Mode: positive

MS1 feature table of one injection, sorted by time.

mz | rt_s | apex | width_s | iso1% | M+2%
751.530 | 1058 | 3.2e1 | 7 | - | -
544.489 | 1058 | 2.7e1 | 4 | - | -
572.507 | 1058 | 2.6e1 | 3 | - | -
917.715 | 1058 | 2.5e1 | 9 | - | -
584.624 | 1058 | 2.4e1 | 4 | - | -
597.505 | 1058 | 1.4e1 | 4 | - | -
614.557 | 1059 | 4.1e1 | 4 | - | -
613.553 | 1059 | 3.1e1 | 4 | - | -
732.717 | 1059 | 3.0e1 | 9 | - | -
700.655 | 1059 | 3.0e1 | 4 | - | -
693.696 | 1059 | 2.5e1 | 7 | - | -
653.580 | 1059 | 2.1e1 | 4 | - | -
522.509 | 1059 | 3.7e1 | 8 | - | -
719.568 | 1059 | 3.4e1 | 3 | - | -
532.484 | 1059 | 2.0e1 | 5 | - | -
528.430 | 1059 | 1.9e1 | 5 | - | -
567.563 | 1060 | 4.8e1 | 13 | - | -
600.542 | 1060 | 4.7e1 | 3 | - | -
586.531 | 1060 | 4.3e1 | 6 | - | -
642.596 | 1060 | 4.2e1 | 8 | - | -
628.585 | 1060 | 3.8e1 | 6 | - | -
597.616 | 1060 | 2.8e1 | 4 | - | -
696.657 | 1060 | 2.4e1 | 4 | - | -
469.931 | 1060 | 2.3e1 | 4 | - | -
736.748 | 1060 | 2.1e1 | 5 | - | -
273.180 | 1060 | 1.8e1 | 8 | - | -
479.450 | 1060 | 1.6e1 | 7 | - | -
670.634 | 1060 | 3.7e1 | 11 | - | -
545.478 | 1060 | 3.0e1 | 5 | - | -
413.281 | 1060 | 2.9e1 | 7 | - | -
529.451 | 1060 | 2.6e1 | 8 | - | -
371.284 | 1060 | 2.2e1 | 5 | - | -
525.526 | 1060 | 2.2e1 | 4 | - | -
304.980 | 1060 | 1.5e1 | 5 | - | -
512.415 | 1060 | 1.3e1 | 10 | - | -
124.094 | 1060 | 1.1e1 | 6 | - | -
147.989 | 1060 | 1.1e1 | 4 | - | -
623.635 | 1061 | 4.1e1 | 7 | - | -
617.582 | 1061 | 4.1e1 | 5 | - | -
706.711 | 1061 | 3.5e1 | 6 | - | -
509.490 | 1061 | 2.4e1 | 7 | - | -
763.518 | 1061 | 1.7e1 | 5 | - | -
589.548 | 1061 | 4.8e1 | 6 | - | -
510.512 | 1061 | 3.6e1 | 7 | - | -
546.513 | 1061 | 3.1e1 | 4 | - | -
503.425 | 1061 | 2.4e1 | 7 | - | -
761.627 | 1061 | 1.8e1 | 4 | - | -
555.464 | 1061 | 1.7e1 | 4 | - | -
514.543 | 1061 | 1.7e1 | 8 | - | -
540.551 | 1062 | 5.2e1 | 8 | 52 | -
630.592 | 1062 | 5.1e1 | 9 | - | -
704.686 | 1062 | 4.1e1 | 8 | - | -
385.300 | 1062 | 2.9e1 | 4 | - | -
694.507 | 1062 | 2.9e1 | 7 | - | -
558.507 | 1062 | 2.7e1 | 3 | - | -
579.574 | 1062 | 4.8e1 | 5 | - | -
601.534 | 1062 | 4.0e1 | 5 | - | -
661.651 | 1062 | 3.5e1 | 5 | - | -
705.541 | 1062 | 3.1e1 | 4 | - | -
535.503 | 1062 | 2.9e1 | 7 | - | -
341.275 | 1062 | 1.6e1 | 2 | - | -
577.552 | 1063 | 5.1e1 | 32 | - | -
603.564 | 1063 | 4.9e1 | 4 | - | -
642.598 | 1063 | 4.2e1 | 5 | - | -
615.552 | 1063 | 3.6e1 | 5 | - | -
716.700 | 1063 | 3.0e1 | 5 | - | -
532.484 | 1063 | 2.8e1 | 5 | - | -
625.538 | 1063 | 2.6e1 | 7 | - | -
473.354 | 1063 | 1.8e1 | 9 | - | -
686.452 | 1063 | 1.1e1 | 4 | - | -
587.528 | 1063 | 4.7e1 | 10 | - | -
694.714 | 1063 | 4.1e1 | 7 | - | -
567.570 | 1063 | 3.9e1 | 5 | - | -
633.615 | 1063 | 3.8e1 | 9 | - | -
551.526 | 1063 | 3.7e1 | 4 | - | -
496.476 | 1063 | 3.4e1 | 4 | - | -
651.670 | 1063 | 3.4e1 | 7 | - | -
714.646 | 1063 | 3.1e1 | 4 | - | -
505.459 | 1063 | 2.9e1 | 4 | - | -
556.584 | 1063 | 2.6e1 | 5 | - | -
544.487 | 1063 | 2.3e1 | 5 | - | -
570.614 | 1063 | 2.2e1 | 4 | - | -
623.512 | 1063 | 2.0e1 | 5 | - | -
531.468 | 1063 | 2.0e1 | 3 | - | -
805.620 | 1063 | 1.1e1 | 4 | - | -
619.599 | 1064 | 4.7e1 | 6 | - | -
704.706 | 1064 | 4.0e1 | 8 | - | -
609.612 | 1064 | 4.0e1 | 4 | - | -
537.517 | 1064 | 3.6e1 | 10 | - | -
670.620 | 1064 | 3.1e1 | 4 | - | -
511.505 | 1064 | 3.1e1 | 5 | - | -
901.737 | 1064 | 3.0e1 | 17 | - | -
643.592 | 1064 | 3.0e1 | 4 | - | -
611.535 | 1064 | 2.9e1 | 5 | - | -
519.459 | 1064 | 2.8e1 | 7 | - | -
429.319 | 1064 | 2.8e1 | 6 | - | -
730.709 | 1064 | 2.6e1 | 3 | - | -
331.210 | 1064 | 1.6e1 | 9 | - | -
391.291 | 1064 | 1.5e1 | 8 | - | -
477.412 | 1064 | 1.4e1 | 3 | - | -
649.647 | 1064 | 4.0e1 | 4 | - | -
561.511 | 1064 | 4.0e1 | 6 | - | -
685.452 | 1064 | 3.2e1 | 6 | - | -
583.607 | 1064 | 2.8e1 | 5 | - | -
480.461 | 1064 | 1.7e1 | 4 | - | -
106.086 | 1064 | 1.3e1 | 4 | - | -
690.693 | 1065 | 4.5e1 | 6 | - | -
563.535 | 1065 | 4.3e1 | 22 | - | -
534.503 | 1065 | 4.1e1 | 16 | - | -
589.541 | 1065 | 4.1e1 | 4 | - | -
522.498 | 1065 | 3.9e1 | 4 | - | -
520.490 | 1065 | 3.2e1 | 11 | - | -
684.648 | 1065 | 2.8e1 | 9 | - | -
509.477 | 1065 | 2.5e1 | 7 | - | -
584.611 | 1065 | 2.3e1 | 4 | - | -
639.661 | 1065 | 2.1e1 | 4 | - | -
577.395 | 1065 | 1.5e1 | 3 | - | -
601.555 | 1065 | 5.0e1 | 6 | - | -
567.560 | 1065 | 4.2e1 | 3 | - | -
406.335 | 1065 | 3.6e1 | 6 | - | -
573.519 | 1065 | 3.4e1 | 3 | - | -
508.489 | 1065 | 3.0e1 | 3 | - | -
612.533 | 1065 | 2.7e1 | 4 | - | -
705.528 | 1065 | 2.7e1 | 3 | - | -
445.329 | 1065 | 2.4e1 | 4 | - | -
147.938 | 1065 | 1.3e1 | 3 | - | -
551.537 | 1066 | 4.8e1 | 6 | - | -
565.546 | 1066 | 4.7e1 | 5 | - | -
674.661 | 1066 | 4.6e1 | 5 | - | -
574.533 | 1066 | 4.1e1 | 10 | - | -
539.538 | 1066 | 3.6e1 | 9 | - | -
542.575 | 1066 | 2.3e1 | 6 | - | -
479.448 | 1066 | 1.9e1 | 4 | - | -
719.736 | 1066 | 1.7e1 | 8 | - | -
644.620 | 1066 | 5.2e1 | 8 | - | -
536.522 | 1066 | 4.4e1 | 3 | - | -
678.696 | 1066 | 4.3e1 | 4 | - | -
661.649 | 1066 | 3.7e1 | 3 | - | -
313.238 | 1066 | 3.1e1 | 8 | - | -
744.741 | 1066 | 2.5e1 | 4 | - | -
484.395 | 1066 | 2.0e1 | 4 | - | -
530.478 | 1066 | 1.6e1 | 4 | - | -
190.994 | 1066 | 1.5e1 | 2 | - | -
413.274 | 1067 | 3.0e1 | 7 | - | -
545.484 | 1067 | 2.8e1 | 5 | - | -
557.487 | 1067 | 2.3e1 | 4 | - | -
504.455 | 1067 | 2.0e1 | 4 | - | -
727.698 | 1067 | 1.7e1 | 3 | - | -
751.534 | 1067 | 1.5e1 | 3 | - | -
657.604 | 1068 | 2.5e1 | 3 | - | -
665.677 | 1068 | 3.6e1 | 7 | - | -
406.805 | 1069 | 5.1e1 | 2 | - | -
103.510 | 1069 | 5.1e1 | 2 | - | -
109.968 | 1069 | 4.8e1 | 3 | - | -
201.982 | 1070 | 4.3e1 | 3 | - | -
244.891 | 1070 | 4.1e1 | 2 | - | -
224.998 | 1070 | 3.4e1 | 4 | - | -
358.816 | 1070 | 5.2e1 | 4 | - | -
158.007 | 1070 | 5.2e1 | 3 | - | -
425.772 | 1070 | 4.8e1 | 4 | - | -
108.967 | 1070 | 3.2e1 | 3 | - | -
283.917 | 1070 | 2.8e1 | 5 | - | -
479.722 | 1070 | 2.4e1 | 5 | - | -
112.966 | 1071 | 5.1e1 | 3 | - | -
126.971 | 1071 | 4.0e1 | 4 | - | -
178.997 | 1071 | 3.9e1 | 4 | - | -
139.473 | 1071 | 1.5e1 | 4 | - | -
102.018 | 1072 | 2.1e1 | 9 | - | -
447.733 | 1072 | 1.6e1 | 5 | - | -
454.782 | 1072 | 1.3e1 | 7 | - | -
199.990 | 1072 | 3.0e1 | 3 | - | -
124.962 | 1072 | 1.9e1 | 5 | - | -
429.742 | 1072 | 1.7e1 | 4 | - | -
102.011 | 1072 | 1.0e1 | 7 | - | -
313.821 | 1073 | 5.1e1 | 4 | - | -
354.843 | 1073 | 3.9e1 | 4 | - | -
174.964 | 1073 | 3.7e1 | 4 | - | -
130.011 | 1073 | 2.0e1 | 7 | - | -
255.922 | 1073 | 1.9e1 | 4 | - | -
212.894 | 1073 | 1.7e1 | 3 | - | -
475.732 | 1073 | 1.7e1 | 3 | - | -
189.971 | 1073 | 1.2e1 | 5 | - | -
253.910 | 1074 | 4.9e1 | 5 | - | -
133.933 | 1074 | 4.4e1 | 3 | - | -
370.837 | 1074 | 3.7e1 | 4 | - | -
217.871 | 1074 | 2.0e1 | 3 | - | -
254.924 | 1074 | 4.9e1 | 3 | - | -
203.975 | 1074 | 2.2e1 | 4 | - | -
160.955 | 1074 | 1.6e1 | 4 | - | -
362.796 | 1074 | 1.0e1 | 4 | - | -
410.771 | 1075 | 1.6e1 | 4 | - | -
156.973 | 1075 | 4.9e1 | 6 | - | -
158.006 | 1075 | 3.1e1 | 4 | - | -
508.719 | 1075 | 1.8e1 | 5 | - | -
110.522 | 1076 | 4.2e1 | 11 | - | -
111.522 | 1076 | 1.7e1 | 6 | - | -
141.001 | 1076 | 1.6e1 | 9 | - | -
262.864 | 1076 | 3.5e1 | 9 | - | -
148.980 | 1076 | 1.2e1 | 3 | - | -
109.022 | 1077 | 2.1e1 | 11 | - | -
